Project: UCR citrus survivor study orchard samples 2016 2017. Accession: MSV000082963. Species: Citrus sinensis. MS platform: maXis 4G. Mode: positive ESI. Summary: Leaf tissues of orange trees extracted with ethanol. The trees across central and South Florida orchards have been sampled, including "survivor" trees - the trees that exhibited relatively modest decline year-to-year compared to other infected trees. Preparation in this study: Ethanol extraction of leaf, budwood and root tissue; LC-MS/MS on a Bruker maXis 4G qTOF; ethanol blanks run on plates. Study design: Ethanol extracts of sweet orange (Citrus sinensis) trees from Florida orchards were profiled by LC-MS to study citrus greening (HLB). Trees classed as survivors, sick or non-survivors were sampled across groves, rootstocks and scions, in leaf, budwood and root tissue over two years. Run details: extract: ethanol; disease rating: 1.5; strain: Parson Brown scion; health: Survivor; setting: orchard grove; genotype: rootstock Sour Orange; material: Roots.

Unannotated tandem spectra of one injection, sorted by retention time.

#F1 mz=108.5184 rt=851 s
{"peaks": {"107.967": 31,"108.057": 61,"108.081": 100}}

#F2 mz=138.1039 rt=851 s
{"peaks": {"81.043": 5,"81.075": 11,"95.060": 6,"111.092": 8,"114.088": 6,"116.974": 17,"121.083": 8,"122.075": 12,"138.103": 100}}

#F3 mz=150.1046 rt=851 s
{"peaks": {"80.049": 10,"80.946": 17,"107.969": 10,"110.036": 9,"111.080": 7,"124.965": 14,"133.929": 6,"150.103": 100}}

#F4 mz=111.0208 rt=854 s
{"peaks": {"88.004": 23,"97.012": 100,"98.005": 26,"100.013": 50,"100.065": 23,"106.017": 39,"107.012": 49,"109.018": 46,"109.103": 15,"111.023": 25}}

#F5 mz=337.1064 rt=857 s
{"peaks": {"99.054": 9,"107.966": 7,"137.138": 7,"144.015": 7,"150.098": 8,"162.907": 6,"167.924": 12,"168.112": 5,"190.814": 5,"190.905": 15,"198.031": 7,"201.028": 5,"204.014": 5,"217.112": 8,"268.966": 8,"276.055": 6,"287.111": 7,"290.856": 8,"291.967": 6,"292.117": 5,"298.881": 9,"312.860": 5,"318.253": 9,"324.248": 9,"331.964": 6,"337.109": 100}}

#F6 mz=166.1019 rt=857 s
{"peaks": {"82.944": 22,"108.081": 12,"110.094": 17,"123.043": 16,"123.087": 19,"124.090": 31,"125.082": 20,"126.078": 12,"148.088": 9,"149.114": 10,"166.103": 100}}

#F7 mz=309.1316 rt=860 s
{"peaks": {"80.950": 6,"82.946": 16,"90.976": 7,"107.965": 9,"109.102": 5,"139.089": 5,"140.895": 5,"148.044": 3,"155.061": 4,"158.963": 4,"174.933": 3,"175.094": 5,"175.939": 5,"184.895": 6,"223.091": 4,"242.934": 5,"259.029": 2,"280.064": 4,"282.146": 5,"284.088": 6,"288.847": 3,"291.197": 5,"307.160": 5,"309.130": 100}}

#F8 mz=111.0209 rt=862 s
{"peaks": {"88.005": 17,"89.007": 8,"93.048": 6,"97.010": 100,"106.016": 58,"107.012": 16,"109.022": 21,"111.023": 19}}

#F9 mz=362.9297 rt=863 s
{"peaks": {"82.942": 13,"90.976": 73,"107.971": 9,"119.966": 14,"148.938": 6,"157.937": 5,"158.970": 17,"160.088": 9,"162.070": 8,"184.887": 9,"199.982": 12,"202.949": 8,"210.027": 12,"211.999": 9,"218.927": 9,"222.846": 11,"226.884": 9,"226.953": 100,"227.957": 9,"251.105": 9,"258.897": 6,"289.914": 6,"294.942": 7,"303.007": 9,"303.821": 9,"318.975": 6,"320.951": 5,"322.964": 8,"324.183": 11,"324.320": 5,"360.989": 6,"361.163": 11,"361.250": 9}}

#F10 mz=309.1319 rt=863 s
{"peaks": {"80.947": 16,"83.087": 8,"90.977": 16,"142.902": 8,"158.967": 11,"170.964": 5,"172.036": 7,"174.099": 6,"181.951": 13,"188.136": 9,"190.988": 9,"216.117": 9,"227.132": 8,"228.061": 9,"238.896": 9,"240.910": 6,"242.863": 12,"250.955": 12,"265.171": 15,"271.109": 8,"280.869": 5,"307.150": 10,"309.134": 100}}

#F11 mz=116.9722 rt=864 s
{"peaks": {"75.057": 36,"92.950": 47,"98.097": 36,"99.045": 32,"100.038": 27,"116.972": 100}}

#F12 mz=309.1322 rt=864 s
{"peaks": {"107.967": 13,"126.083": 11,"130.050": 8,"145.079": 9,"172.977": 7,"205.048": 10,"212.086": 7,"231.216": 8,"240.893": 6,"240.956": 4,"249.914": 8,"251.075": 5,"266.825": 5,"267.098": 5,"280.845": 5,"309.131": 100}}

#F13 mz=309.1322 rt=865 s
{"peaks": {"80.951": 6,"90.977": 13,"107.967": 8,"133.981": 6,"147.047": 4,"171.028": 5,"203.069": 4,"240.887": 5,"242.854": 6,"260.884": 6,"283.954": 3,"291.106": 7,"307.118": 6,"307.166": 5,"307.240": 3,"309.130": 100}}

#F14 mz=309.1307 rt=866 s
{"peaks": {"80.947": 7,"82.945": 12,"90.976": 17,"138.909": 5,"140.900": 12,"142.065": 10,"158.962": 9,"170.033": 11,"172.114": 9,"175.035": 8,"184.889": 14,"190.910": 9,"216.895": 12,"221.958": 11,"241.912": 13,"242.850": 4,"260.956": 9,"267.105": 8,"268.297": 8,"276.266": 14,"291.149": 7,"307.149": 7,"309.135": 100}}

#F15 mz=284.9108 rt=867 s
{"peaks": {"80.949": 100,"82.945": 10,"90.970": 9,"107.089": 12,"107.967": 6,"113.970": 8,"116.067": 9,"116.971": 7,"124.108": 9,"150.136": 9,"173.085": 10,"201.131": 6,"205.142": 8,"216.920": 36,"217.927": 7,"218.920": 11,"222.914": 9,"233.860": 10,"238.923": 9,"241.273": 11,"242.220": 13,"244.123": 15,"249.912": 5,"254.898": 7,"256.147": 7,"256.888": 9,"256.918": 15,"256.974": 10,"261.895": 15,"262.899": 10,"263.895": 8,"279.911": 21,"283.105": 7,"283.163": 13,"283.220": 15,"283.278": 10}}

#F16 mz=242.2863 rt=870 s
{"peaks": {"90.976": 10,"106.954": 8,"107.967": 38,"130.968": 10,"131.048": 5,"143.085": 8,"158.957": 13,"162.095": 8,"163.102": 10,"185.018": 11,"199.963": 10,"219.012": 6,"228.896": 9,"242.289": 100}}

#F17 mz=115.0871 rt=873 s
{"peaks": {"74.937": 12,"92.948": 8,"115.087": 100}}

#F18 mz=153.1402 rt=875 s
{"peaks": {"92.121": 9,"107.089": 4,"111.053": 9,"111.094": 6,"112.088": 6,"114.090": 4,"125.101": 3,"136.047": 6,"137.042": 3,"153.139": 100}}

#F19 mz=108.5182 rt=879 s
{"peaks": {"79.053": 4,"81.055": 4,"85.003": 6,"87.003": 8,"88.007": 7,"88.024": 8,"97.014": 19,"98.013": 100,"98.948": 4,"104.966": 4,"106.014": 14,"107.008": 7}}

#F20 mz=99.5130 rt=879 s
{"peaks": {"78.999": 5,"88.005": 38,"97.010": 100,"98.008": 9}}

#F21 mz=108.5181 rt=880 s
{"peaks": {"74.937": 4,"86.919": 5,"87.005": 65,"88.005": 4,"89.004": 5,"95.031": 5,"95.973": 4,"96.011": 62,"97.010": 11,"98.014": 100,"99.949": 4,"104.039": 3,"105.015": 9,"106.015": 8}}

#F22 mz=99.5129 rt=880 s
{"peaks": {"74.939": 3,"79.000": 7,"88.004": 38,"89.003": 7,"96.010": 10,"97.010": 100,"98.009": 7}}

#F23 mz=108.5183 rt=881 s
{"peaks": {"77.067": 5,"77.996": 5,"86.002": 3,"86.029": 5,"87.005": 100,"88.025": 9,"93.012": 3,"95.005": 4,"95.949": 3,"96.011": 43,"97.011": 5,"97.905": 4,"98.014": 57,"99.012": 4,"99.947": 3,"105.017": 15,"107.005": 6}}

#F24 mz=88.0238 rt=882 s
{"peaks": {"77.519": 38,"86.006": 100,"86.490": 28,"86.507": 63}}

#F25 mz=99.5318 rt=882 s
{"peaks": {"77.999": 11,"82.067": 4,"87.004": 100,"88.004": 26,"88.024": 23,"88.987": 4,"89.002": 4,"90.948": 9,"92.949": 5,"96.011": 50,"97.011": 90,"97.860": 4,"98.007": 14}}

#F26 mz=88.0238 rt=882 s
{"peaks": {"77.997": 34,"86.007": 100,"88.022": 26}}

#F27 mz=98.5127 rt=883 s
{"peaks": {"77.999": 5,"87.005": 100,"88.003": 5,"88.023": 3,"90.949": 8,"95.011": 5,"96.010": 97,"97.010": 9}}

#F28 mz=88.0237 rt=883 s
{"peaks": {"77.999": 15,"81.882": 19,"86.007": 100}}

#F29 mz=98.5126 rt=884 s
{"peaks": {"78.000": 4,"79.019": 4,"83.028": 3,"86.008": 6,"87.005": 100,"88.004": 5,"90.948": 8,"95.012": 5,"96.010": 95,"97.010": 12}}

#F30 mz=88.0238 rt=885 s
{"peaks": {"78.002": 29,"81.936": 8,"86.008": 100,"86.119": 8}}
